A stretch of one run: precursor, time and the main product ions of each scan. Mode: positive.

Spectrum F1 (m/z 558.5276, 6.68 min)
OTHER PEAKS (0-10%): 97.1005 212.2093 314.2735 341.2999 524.4707 535.3998 558.5275
MAIN PEAKS (10-100%): 285.2415 313.2728 523.4708

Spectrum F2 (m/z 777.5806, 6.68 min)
MAIN PEAKS (10-100%): 184.0731 385.2733 386.2757 392.2927 393.2985 434.2358 508.2748 509.2835 636.5433 637.5505

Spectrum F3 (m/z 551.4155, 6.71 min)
OTHER PEAKS (0-10%): 98.1066 107.0477 109.0999 113.0600 147.0801 147.1150 161.1301 213.0096 301.2397
MAIN PEAKS (10-100%): 551.4113

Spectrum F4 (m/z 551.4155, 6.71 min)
OTHER PEAKS (0-10%): 143.0854 183.1176 467.4120 509.5115 516.5106
MAIN PEAKS (10-100%): 551.4100

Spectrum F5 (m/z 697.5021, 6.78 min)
OTHER PEAKS (0-10%): 277.1774 313.2774 616.4977 616.7665
MAIN PEAKS (10-100%): 81.0707 104.9922 615.4953

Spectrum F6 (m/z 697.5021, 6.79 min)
OTHER PEAKS (0-10%): 124.0431 311.2398 353.3070 616.4880
MAIN PEAKS (10-100%): 615.4979

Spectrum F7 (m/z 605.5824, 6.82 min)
OTHER PEAKS (0-10%): 71.0859 293.1746 300.2656 347.3383 517.4645 518.4642
MAIN PEAKS (10-100%): 299.2592 346.3344 570.5504 571.5552

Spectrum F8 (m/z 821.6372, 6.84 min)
OTHER PEAKS (0-10%): 86.1001 637.5229 638.5813 778.5654
MAIN PEAKS (10-100%): 184.0738 680.5706 681.5767 762.5792 763.5769 821.6495

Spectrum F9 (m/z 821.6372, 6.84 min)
OTHER PEAKS (0-10%): 566.0793
MAIN PEAKS (10-100%): 184.0724 521.3738 591.5371 638.5914 680.5652 681.5770 762.5756 763.5710 811.8632

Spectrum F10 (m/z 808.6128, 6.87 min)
OTHER PEAKS (0-10%): 76.0735 86.0973 140.0679 252.2703 623.5008
MAIN PEAKS (10-100%): 184.0738 628.6031 749.5101 749.5641 808.6247

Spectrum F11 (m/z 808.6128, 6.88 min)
OTHER PEAKS (0-10%): 790.6479
MAIN PEAKS (10-100%): 62.9631 183.1010 184.0746 228.9833 509.3878 628.6053 667.5662 749.5064 749.5787

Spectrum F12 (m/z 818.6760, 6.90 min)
OTHER PEAKS (0-10%): 109.1030 147.0615 385.2694 445.1103 620.6018 638.6042 657.6165 760.5759 812.6100
MAIN PEAKS (10-100%): 656.6188

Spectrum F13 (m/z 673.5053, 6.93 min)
OTHER PEAKS (0-10%): 83.0827 95.0817 278.2734 301.2035 313.2488 327.2803 363.2750
MAIN PEAKS (10-100%): 104.9872 591.4922 592.5002

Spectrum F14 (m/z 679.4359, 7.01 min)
OTHER PEAKS (0-10%): 342.3086 568.3130
MAIN PEAKS (10-100%): 251.2580 267.2887 455.1849 511.2437 567.3113 623.3659

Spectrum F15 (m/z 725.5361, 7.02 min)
OTHER PEAKS (0-10%): 147.1182 211.1440 402.2673 439.3438 551.5001 606.5382 643.7127
MAIN PEAKS (10-100%): 281.0509 643.5266 644.5331

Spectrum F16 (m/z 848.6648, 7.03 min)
OTHER PEAKS (0-10%): 138.0607 552.4978 668.6426 686.6083 707.5972 708.6059 790.6309
MAIN PEAKS (10-100%): 184.0735 418.0394 848.6588

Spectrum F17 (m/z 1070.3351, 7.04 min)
OTHER PEAKS (0-10%): 147.0645
MAIN PEAKS (10-100%): 281.0500 341.0155 355.0686 371.1022 372.1026 429.0914 445.1212 503.1052 504.1053

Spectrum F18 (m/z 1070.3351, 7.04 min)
MAIN PEAKS (10-100%): 73.0465 281.0541 297.0813 341.0143 355.0696 371.1038 445.1201 446.1227 575.4996 1070.3304

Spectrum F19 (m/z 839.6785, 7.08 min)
OTHER PEAKS (0-10%): 159.1158 167.0330 613.4885 656.5586 659.6030 781.5615 821.6944
MAIN PEAKS (10-100%): 184.0737 642.6133 780.5638

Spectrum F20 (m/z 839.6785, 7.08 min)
OTHER PEAKS (0-10%): 60.0634 185.0775 545.4554 589.4818 780.5619 822.6706
MAIN PEAKS (10-100%): 184.0745 659.6194 660.6213 821.6660

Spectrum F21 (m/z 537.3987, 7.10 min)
OTHER PEAKS (0-10%): 293.1424 304.2268 355.0650 519.3115
MAIN PEAKS (10-100%): 71.0859 135.0795 225.0599 281.1869 537.3941

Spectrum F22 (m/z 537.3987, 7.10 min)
OTHER PEAKS (0-10%): 89.0601 99.1175 521.3145
MAIN PEAKS (10-100%): 111.1187 191.1074 209.1157 231.1370 281.1750 296.1569 537.3945

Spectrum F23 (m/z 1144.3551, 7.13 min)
MAIN PEAKS (10-100%): 223.0601 281.0522 297.0840 341.0162 355.0725 364.7843 371.1003 372.1017 429.0904 445.1197

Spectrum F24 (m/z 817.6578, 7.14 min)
OTHER PEAKS (0-10%): 86.0948 105.1068 443.2562 637.6326 655.6364 656.6387
MAIN PEAKS (10-100%): 119.0835 184.0712 185.0747 817.6489

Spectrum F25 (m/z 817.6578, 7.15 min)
OTHER PEAKS (0-10%): 86.0963 520.3478 580.1160 637.6372 656.6398 783.6606 786.6500
MAIN PEAKS (10-100%): 184.0729 185.0776 655.6447

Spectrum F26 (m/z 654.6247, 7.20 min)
MAIN PEAKS (10-100%): 281.0544 299.2577 300.2614 327.2880 343.3119 367.3178 395.3489 618.6143 619.5659 636.6256

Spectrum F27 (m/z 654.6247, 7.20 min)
MAIN PEAKS (10-100%): 97.1007 299.2555 327.2867 355.3185 367.3185 395.3516 396.3531 619.5634 620.5680 636.6255

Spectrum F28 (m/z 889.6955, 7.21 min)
OTHER PEAKS (0-10%): 79.0512 353.2766 355.0691 429.0880 591.4833 597.4832 598.4841 605.5490
MAIN PEAKS (10-100%): 854.7255 889.6879

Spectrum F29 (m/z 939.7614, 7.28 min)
OTHER PEAKS (0-10%): 121.0494 576.4991 577.5179 617.5158 823.6736
MAIN PEAKS (10-100%): 574.4986 626.5230 904.7473 905.7526 939.7742

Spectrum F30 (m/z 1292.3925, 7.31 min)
OTHER PEAKS (0-10%): 147.0669
MAIN PEAKS (10-100%): 281.0492 341.0172 355.0695 371.0995 372.1011 429.0872 430.7373 445.1183 504.1079

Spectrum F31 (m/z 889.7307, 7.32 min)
MAIN PEAKS (10-100%): 111.0798 575.5038 576.5081 590.4783 592.4966 593.4534 594.4622 596.4742 617.5106 872.7405

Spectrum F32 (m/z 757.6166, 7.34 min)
OTHER PEAKS (0-10%): 385.1163 673.5795 675.5786
MAIN PEAKS (10-100%): 90.0608 184.0722 389.2662 412.3889 699.5844 757.6115

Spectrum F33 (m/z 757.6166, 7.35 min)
OTHER PEAKS (0-10%): 171.1163 281.0478 412.3895 673.2229 675.5731 699.5874 700.6057
MAIN PEAKS (10-100%): 184.0732 757.6106

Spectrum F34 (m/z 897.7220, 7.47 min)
MAIN PEAKS (10-100%): 151.1105 184.0706 277.2157 352.2511 577.5190 595.4670 597.4909 603.5322 615.4971 641.5057

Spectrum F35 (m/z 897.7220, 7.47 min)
MAIN PEAKS (10-100%): 97.1013 301.2096 477.2961 603.5488 615.4887 879.7430

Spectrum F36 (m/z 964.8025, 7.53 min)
MAIN PEAKS (10-100%): 257.1546 265.2513 301.2115 349.2352 504.1042 539.3759 603.5371 685.0004 879.7360 947.7876

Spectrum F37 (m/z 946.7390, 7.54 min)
MAIN PEAKS (10-100%): 201.1600 257.1871 335.2978 591.4791 597.4881 599.5008 630.5529 649.5604 911.8056 929.7598

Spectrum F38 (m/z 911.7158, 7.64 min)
OTHER PEAKS (0-10%): 367.3325 577.5150 599.5093 607.0738 894.9661
MAIN PEAKS (10-100%): 117.0688 311.2532 420.2245 731.5822 911.7123

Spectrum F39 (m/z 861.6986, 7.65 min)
OTHER PEAKS (0-10%): 341.0098
MAIN PEAKS (10-100%): 165.1253 197.0809 861.6953

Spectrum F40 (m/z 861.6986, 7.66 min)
OTHER PEAKS (0-10%): 504.1041 567.4370 578.5280
MAIN PEAKS (10-100%): 198.0900 200.2381 575.5012 861.6931

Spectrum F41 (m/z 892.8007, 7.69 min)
MAIN PEAKS (10-100%): 95.0851 215.1843 313.2744 519.4436 549.4846 619.5364 623.5059 651.5483 875.7267 892.8077

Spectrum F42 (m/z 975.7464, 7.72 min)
OTHER PEAKS (0-10%): 600.5135 629.5312 702.6089 958.7783
MAIN PEAKS (10-100%): 111.0815 121.0497 678.5452 975.7446

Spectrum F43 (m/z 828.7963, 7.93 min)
OTHER PEAKS (0-10%): 204.1860
MAIN PEAKS (10-100%): 184.0728 523.4720 553.5059 554.5126 569.5471 570.5495

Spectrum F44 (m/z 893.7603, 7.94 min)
OTHER PEAKS (0-10%): 601.5109
MAIN PEAKS (10-100%): 893.7493

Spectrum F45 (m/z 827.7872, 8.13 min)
OTHER PEAKS (0-10%): 83.0823 257.2675
MAIN PEAKS (10-100%): 184.0718 553.5101 554.5071

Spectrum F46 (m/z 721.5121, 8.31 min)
MAIN PEAKS (10-100%): 298.3431 397.2768

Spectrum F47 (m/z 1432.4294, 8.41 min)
MAIN PEAKS (10-100%): 147.0651 221.0822 222.0849 295.1004 296.1016 369.1244 370.1165 372.0995 430.0890 446.1171

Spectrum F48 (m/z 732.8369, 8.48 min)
OTHER PEAKS (0-10%): 184.0741 697.3986
MAIN PEAKS (10-100%): 314.2757 355.2327 375.6710 441.2725 716.5647 732.8340

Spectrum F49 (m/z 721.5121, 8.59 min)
OTHER PEAKS (0-10%): 225.1110 471.2400
MAIN PEAKS (10-100%): 259.1692 309.1713 369.3559 396.2748 397.2738 398.2729 661.4406 704.3475

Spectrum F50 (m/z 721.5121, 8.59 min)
MAIN PEAKS (10-100%): 238.1527 303.1734 370.3540 455.4312 553.2602 576.4268 644.3361 721.5064

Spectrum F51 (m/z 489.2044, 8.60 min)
MAIN PEAKS (10-100%): 89.0576 91.0524 157.0958 454.2244

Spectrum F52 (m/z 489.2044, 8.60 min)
MAIN PEAKS (10-100%): 165.0535 354.2271 447.3809 453.2227 489.2010

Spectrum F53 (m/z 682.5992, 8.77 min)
OTHER PEAKS (0-10%): 69.0701 161.0236 243.0175 413.3109 507.3850
MAIN PEAKS (10-100%): 89.0046 115.0214 143.0145 237.1098 327.3835

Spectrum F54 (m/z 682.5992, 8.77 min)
MAIN PEAKS (10-100%): 87.0268 89.0041 115.0206 143.0152 298.3418 337.2754 413.3086 413.8731 627.3729 674.9080

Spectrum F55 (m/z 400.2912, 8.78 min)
MAIN PEAKS (10-100%): 76.0762 280.2384

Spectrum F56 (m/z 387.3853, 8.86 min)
OTHER PEAKS (0-10%): 111.1146 296.3005
MAIN PEAKS (10-100%): 91.0541 296.3321

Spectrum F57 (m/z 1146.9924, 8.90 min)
OTHER PEAKS (0-10%): 527.1516 717.6191 847.6773 1112.7181
MAIN PEAKS (10-100%): 121.0480 123.1154 165.0899 356.0722 429.3701 719.6353

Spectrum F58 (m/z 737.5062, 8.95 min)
OTHER PEAKS (0-10%): 719.7431
MAIN PEAKS (10-100%): 76.0754 209.1158 253.0705 552.7859 664.4529 737.5007

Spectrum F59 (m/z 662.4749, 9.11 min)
OTHER PEAKS (0-10%): 117.0894 134.0874 215.1211 439.2009 602.3314 608.2610
MAIN PEAKS (10-100%): 175.1127 495.2654 551.3304 607.3885

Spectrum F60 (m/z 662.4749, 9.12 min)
OTHER PEAKS (0-10%): 100.1105 495.2648 509.2344 523.9450 547.3322 566.8427 607.7838 647.3914
MAIN PEAKS (10-100%): 551.3259 607.3909

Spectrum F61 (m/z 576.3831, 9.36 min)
MAIN PEAKS (10-100%): 76.0756 88.0739 130.1600 326.2732 475.1395 512.3777

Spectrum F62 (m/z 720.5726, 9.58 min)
MAIN PEAKS (10-100%): 250.9901 254.2888 351.2805 370.3545 397.2732 397.3152 470.3338

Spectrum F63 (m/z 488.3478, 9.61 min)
MAIN PEAKS (10-100%): 470.3660

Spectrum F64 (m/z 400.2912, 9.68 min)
MAIN PEAKS (10-100%): 69.3397 163.0758

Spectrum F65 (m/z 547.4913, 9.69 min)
OTHER PEAKS (0-10%): 85.1013 134.0883 221.1151 277.1789
MAIN PEAKS (10-100%): 107.0480 149.0592 167.0689 298.3454 419.3506 475.4120

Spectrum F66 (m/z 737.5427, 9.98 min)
OTHER PEAKS (0-10%): 391.3373
MAIN PEAKS (10-100%): 76.0755 259.1698 415.2538

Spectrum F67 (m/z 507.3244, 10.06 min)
OTHER PEAKS (0-10%): 363.2280
MAIN PEAKS (10-100%): 73.0656 135.0779 173.0943 251.1647

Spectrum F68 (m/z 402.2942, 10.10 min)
OTHER PEAKS (0-10%): 143.0726
MAIN PEAKS (10-100%): 123.1169 133.0859 402.2908

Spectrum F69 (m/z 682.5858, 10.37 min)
OTHER PEAKS (0-10%): 187.1298 298.3417
MAIN PEAKS (10-100%): 115.0196 143.0161 155.0689 413.3080 665.4601

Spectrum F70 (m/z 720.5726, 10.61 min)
MAIN PEAKS (10-100%): 100.1106 175.1488 471.2315 663.4451 704.6583

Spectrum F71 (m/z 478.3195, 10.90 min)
OTHER PEAKS (0-10%): 83.0841
MAIN PEAKS (10-100%): 100.1106 209.1146 251.1647

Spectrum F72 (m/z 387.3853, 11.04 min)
OTHER PEAKS (0-10%): 91.0886 97.0656 136.1143 177.1115 195.1189
MAIN PEAKS (10-100%): 91.0542 296.3317

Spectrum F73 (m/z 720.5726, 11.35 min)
OTHER PEAKS (0-10%): 579.5224
MAIN PEAKS (10-100%): 229.0752 261.1164 264.2670 295.1667 313.2036 347.2917 397.2783 415.2967 471.2338

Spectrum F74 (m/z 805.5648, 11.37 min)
OTHER PEAKS (0-10%): 592.3660
MAIN PEAKS (10-100%): 86.0982 142.1229 184.0710 193.0853 196.0803

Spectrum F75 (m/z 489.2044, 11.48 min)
MAIN PEAKS (10-100%): 82.0659 85.1028 138.0979 179.1089 195.1015 373.2343 447.3858 489.1984

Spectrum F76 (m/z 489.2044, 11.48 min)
OTHER PEAKS (0-10%): 209.1157
MAIN PEAKS (10-100%): 165.0553 303.1865 447.3823 489.2009

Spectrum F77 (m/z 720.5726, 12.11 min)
MAIN PEAKS (10-100%): 273.1488 295.2631 377.2565 397.2700 579.5240

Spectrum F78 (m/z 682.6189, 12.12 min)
OTHER PEAKS (0-10%): 595.3618
MAIN PEAKS (10-100%): 71.0828 73.0256 89.0039 115.0199 143.0150 370.8159

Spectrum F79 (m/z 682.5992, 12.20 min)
OTHER PEAKS (0-10%): 161.0265 227.1170 665.4611
MAIN PEAKS (10-100%): 115.0215 143.0153 413.3092 431.3201

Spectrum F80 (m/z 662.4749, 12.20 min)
OTHER PEAKS (0-10%): 100.1097 175.1093 439.2076 607.5601 662.4801
MAIN PEAKS (10-100%): 495.2649 551.3274 607.3891

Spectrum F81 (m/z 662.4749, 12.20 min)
OTHER PEAKS (0-10%): 413.1873 495.2608 644.6313
MAIN PEAKS (10-100%): 87.0443 227.0772 551.3259 607.3911

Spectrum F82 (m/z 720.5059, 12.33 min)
MAIN PEAKS (10-100%): 135.0799 397.2716 471.2310

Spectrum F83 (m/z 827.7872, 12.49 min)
OTHER PEAKS (0-10%): 201.1230 314.2773 465.2452 751.3302 827.7970
MAIN PEAKS (10-100%): 71.0834 553.5092 554.5135

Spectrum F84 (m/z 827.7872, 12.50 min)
OTHER PEAKS (0-10%): 81.0685 203.1043
MAIN PEAKS (10-100%): 553.5093 554.5096 827.7828

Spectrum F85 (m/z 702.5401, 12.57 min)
MAIN PEAKS (10-100%): 143.0145 144.0216 374.1956 413.3071 414.3115 415.3071 431.3069 503.3066 685.6053 702.5382

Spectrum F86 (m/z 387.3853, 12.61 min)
OTHER PEAKS (0-10%): 85.1008 134.0969 271.8751 296.2962 331.2094
MAIN PEAKS (10-100%): 91.0546 296.3318

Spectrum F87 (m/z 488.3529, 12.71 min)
MAIN PEAKS (10-100%): 175.1119 270.2451 302.1881

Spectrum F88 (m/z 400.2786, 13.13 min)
MAIN PEAKS (10-100%): 173.0948 298.3020 312.2919

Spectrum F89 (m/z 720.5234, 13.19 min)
MAIN PEAKS (10-100%): 397.2717 680.3336

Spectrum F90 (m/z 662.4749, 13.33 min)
OTHER PEAKS (0-10%): 191.1109 551.7084 584.2448
MAIN PEAKS (10-100%): 97.0278 489.2004 495.2669 523.9022 550.5291 551.3307 607.3876

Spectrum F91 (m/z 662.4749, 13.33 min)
OTHER PEAKS (0-10%): 100.1100 439.2057
MAIN PEAKS (10-100%): 139.1502 242.1632 292.1213 481.2754 495.2683 551.3316 607.3894 662.4807

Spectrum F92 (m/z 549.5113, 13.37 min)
OTHER PEAKS (0-10%): 81.0672 97.0978 299.3494 420.3474
MAIN PEAKS (10-100%): 107.0492 108.0509 149.0588 150.0658 219.1737 367.2974

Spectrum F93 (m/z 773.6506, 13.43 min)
OTHER PEAKS (0-10%): 90.0927
MAIN PEAKS (10-100%): 76.0750 711.3754 714.2852

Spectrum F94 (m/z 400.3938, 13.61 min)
MAIN PEAKS (10-100%): 107.0839 308.3301 313.2352

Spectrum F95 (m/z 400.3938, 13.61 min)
MAIN PEAKS (10-100%): 80.9484 188.9687 270.3209 400.3948

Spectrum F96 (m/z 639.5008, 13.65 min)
OTHER PEAKS (0-10%): 104.9895 283.2650 310.9832 434.9791 474.9926
MAIN PEAKS (10-100%): 64.9777 228.9843 268.9970 392.9916 639.4968

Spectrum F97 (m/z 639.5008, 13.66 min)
OTHER PEAKS (0-10%): 393.1293 475.9971
MAIN PEAKS (10-100%): 64.9751 228.9838 241.0821 268.9991 392.9891 474.9938 556.9937 639.4987

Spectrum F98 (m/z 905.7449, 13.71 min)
MAIN PEAKS (10-100%): 360.3643 433.0052 433.9988 515.0091 516.0149 597.0146 679.0058 721.9929 762.0137 876.4341

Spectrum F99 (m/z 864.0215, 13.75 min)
MAIN PEAKS (10-100%): 186.9962 268.9994 350.9977 392.9872 433.0028 474.9944 515.0080 556.9919 721.0014 782.5652

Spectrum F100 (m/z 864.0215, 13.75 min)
MAIN PEAKS (10-100%): 268.9978 433.0063 515.0062 556.9932 597.0154 638.9949 720.9948 722.0038 782.5656 843.0181

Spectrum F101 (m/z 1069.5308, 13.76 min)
MAIN PEAKS (10-100%): 186.9959 268.9988 388.3889 433.0047 474.9923 494.9634 515.0091 598.0173 679.0093 1049.0002

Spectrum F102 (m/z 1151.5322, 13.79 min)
MAIN PEAKS (10-100%): 433.0061 515.0084 597.0162 679.0126 721.0013 843.0222 884.9916 925.0247 967.0036 1008.0170

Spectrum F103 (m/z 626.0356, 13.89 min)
MAIN PEAKS (10-100%): 186.9951 244.9510 268.9992 298.0273 326.9502 408.9486 430.9268 512.9301 544.2979 594.9432

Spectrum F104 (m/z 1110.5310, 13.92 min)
MAIN PEAKS (10-100%): 104.9938 186.9952 228.9829 268.9989 433.0010 515.0085 597.0076 679.0096 761.0141 885.0002

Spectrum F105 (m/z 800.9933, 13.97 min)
MAIN PEAKS (10-100%): 177.1104 268.9979 433.0064 472.9991 515.0111 559.9719 597.0004 677.2859 713.4829 722.9734

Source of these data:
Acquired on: 6560 Q-TOF LC/MS
Study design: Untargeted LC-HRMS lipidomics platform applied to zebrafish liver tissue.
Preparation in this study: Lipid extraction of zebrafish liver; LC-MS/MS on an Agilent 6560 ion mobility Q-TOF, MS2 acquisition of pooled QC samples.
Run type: pooled QC
Project: Lipidomics of zebrafish liver tissues
Accession: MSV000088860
